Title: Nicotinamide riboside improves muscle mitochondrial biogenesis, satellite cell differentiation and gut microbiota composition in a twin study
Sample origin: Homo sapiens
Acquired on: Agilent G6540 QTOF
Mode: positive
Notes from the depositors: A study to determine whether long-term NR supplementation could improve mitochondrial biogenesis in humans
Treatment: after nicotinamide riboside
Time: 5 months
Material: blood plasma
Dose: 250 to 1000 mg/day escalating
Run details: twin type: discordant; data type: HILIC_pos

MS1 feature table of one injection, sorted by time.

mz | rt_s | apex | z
676.679 | 721 | 5.1e2 | -
150.076 | 721 | 5.1e2 | -
453.341 | 721 | 4.2e2 | -
392.344 | 721 | 3.8e2 | -
211.169 | 722 | 4.3e2 | -
115.086 | 722 | 4.0e2 | -
121.087 | 722 | 3.8e2 | -
454.372 | 722 | 7.1e2 | -
349.294 | 722 | 6.2e2 | -
520.341 | 722 | 5.2e2 | -
406.204 | 722 | 4.4e2 | -
352.319 | 723 | 7.8e2 | -
155.117 | 723 | 5.4e2 | -
279.158 | 723 | 5.3e2 | -
136.051 | 723 | 1.0e3 | -
679.510 | 723 | 6.0e2 | -
181.171 | 723 | 4.2e2 | -
199.180 | 724 | 5.0e2 | -
703.538 | 724 | 4.6e2 | -
237.234 | 724 | 4.5e2 | -
306.276 | 724 | 4.3e2 | -
311.189 | 724 | 3.8e2 | -
351.332 | 725 | 9.0e2 | -
327.202 | 725 | 4.1e2 | -
466.376 | 725 | 5.0e2 | -
379.320 | 725 | 4.6e2 | -
128.109 | 725 | 4.3e2 | -
169.130 | 725 | 4.2e2 | -
237.166 | 725 | 3.9e2 | -
256.224 | 726 | 5.4e2 | -
162.064 | 726 | 4.1e2 | -
298.047 | 726 | 3.9e2 | -
322.288 | 726 | 9.4e2 | -
309.300 | 726 | 6.4e2 | -
279.161 | 726 | 6.2e2 | -
64.015 | 726 | 6.2e2 | -
394.316 | 726 | 4.4e2 | -
496.339 | 727 | 7.4e2 | -
470.388 | 727 | 4.2e2 | -
440.375 | 728 | 7.2e2 | -
181.168 | 728 | 4.7e2 | -
628.499 | 728 | 1.0e3 | -
229.201 | 728 | 9.2e2 | -
351.327 | 728 | 6.6e2 | -
356.077 | 728 | 4.4e2 | -
112.039 | 729 | 8.0e2 | -
408.329 | 729 | 7.0e2 | -
498.401 | 729 | 5.8e2 | -
710.209 | 730 | 6.2e2 | -
659.513 | 730 | 6.1e2 | -
312.161 | 730 | 5.7e2 | -
572.451 | 730 | 5.7e2 | -
258.207 | 730 | 4.3e2 | -
235.134 | 730 | 4.1e2 | -
211.173 | 730 | 3.9e2 | -
197.128 | 730 | 5.4e2 | -
200.200 | 730 | 4.8e2 | -
225.125 | 730 | 4.3e2 | -
114.065 | 731 | 1.0e3 | -
199.178 | 731 | 6.7e2 | -
230.177 | 731 | 5.8e2 | -
141.102 | 731 | 4.5e2 | -
453.348 | 731 | 4.4e2 | -
174.128 | 731 | 4.1e2 | -
152.117 | 731 | 6.1e2 | -
484.407 | 731 | 5.5e2 | -
456.353 | 731 | 4.5e2 | -
155.116 | 731 | 4.2e2 | -
267.201 | 732 | 5.1e2 | -
121.087 | 732 | 4.4e2 | -
520.333 | 732 | 4.1e2 | -
199.128 | 733 | 1.6e3 | -
213.194 | 733 | 5.6e2 | -
150.076 | 733 | 4.9e2 | -
496.342 | 733 | 4.6e2 | -
74.096 | 733 | 4.1e2 | -
213.143 | 733 | 8.0e2 | -
185.166 | 733 | 6.5e2 | -
227.208 | 733 | 6.3e2 | -
280.238 | 733 | 6.1e2 | -
128.107 | 733 | 5.9e2 | -
124.039 | 733 | 4.7e2 | -
149.022 | 733 | 4.4e2 | -
147.056 | 733 | 4.2e2 | -
422.347 | 734 | 7.8e2 | -
251.185 | 734 | 6.4e2 | -
300.205 | 734 | 5.6e2 | -
230.174 | 734 | 5.5e2 | -
372.277 | 734 | 5.2e2 | -
138.102 | 734 | 4.2e2 | -
520.343 | 734 | 3.8e2 | -
115.086 | 734 | 4.7e2 | -
337.327 | 735 | 8.6e2 | -
392.290 | 735 | 5.3e2 | -
288.253 | 735 | 4.2e2 | -
227.173 | 736 | 1.9e3 | -
352.319 | 736 | 5.0e2 | -
251.156 | 736 | 5.0e2 | -
267.173 | 736 | 4.9e2 | -
226.121 | 736 | 6.5e2 | -
211.170 | 736 | 5.5e2 | -
240.197 | 736 | 5.2e2 | -
225.194 | 736 | 5.1e2 | -
126.110 | 736 | 3.9e2 | -
337.324 | 737 | 8.7e2 | -
372.273 | 737 | 8.4e2 | -
234.097 | 737 | 8.1e2 | -
659.508 | 737 | 6.4e2 | -
172.170 | 737 | 5.6e2 | -
136.050 | 737 | 7.0e2 | -
426.367 | 737 | 4.2e2 | -
325.201 | 738 | 9.6e2 | -
272.260 | 738 | 5.4e2 | -
170.127 | 738 | 4.0e2 | -
369.348 | 739 | 5.5e2 | -
356.077 | 739 | 4.3e2 | -
193.143 | 739 | 7.5e2 | -
223.214 | 739 | 5.8e2 | -
210.161 | 740 | 4.8e2 | -
172.133 | 740 | 4.3e2 | -
410.346 | 741 | 6.9e2 | -
280.239 | 741 | 4.8e2 | -
242.222 | 741 | 1.1e3 | -
367.374 | 741 | 5.2e2 | -
498.402 | 741 | 4.7e2 | -
453.346 | 741 | 3.8e2 | -
152.100 | 742 | 5.0e2 | -
406.202 | 742 | 4.9e2 | -
258.206 | 742 | 4.3e2 | -
235.132 | 742 | 4.1e2 | -
392.290 | 742 | 3.9e2 | -
295.227 | 742 | 3.9e2 | -
213.142 | 742 | 7.4e2 | -
182.136 | 742 | 5.2e2 | -
227.213 | 742 | 4.7e2 | -
297.243 | 742 | 4.2e2 | -
224.176 | 742 | 4.1e2 | -
272.254 | 742 | 4.1e2 | -
138.101 | 744 | 5.4e2 | -
440.381 | 744 | 5.0e2 | -
110.061 | 744 | 4.3e2 | -
163.129 | 744 | 3.8e2 | -
337.143 | 744 | 5.0e2 | -
337.328 | 745 | 6.0e2 | -
604.384 | 746 | 1.7e3 | -
169.086 | 747 | 4.3e2 | -
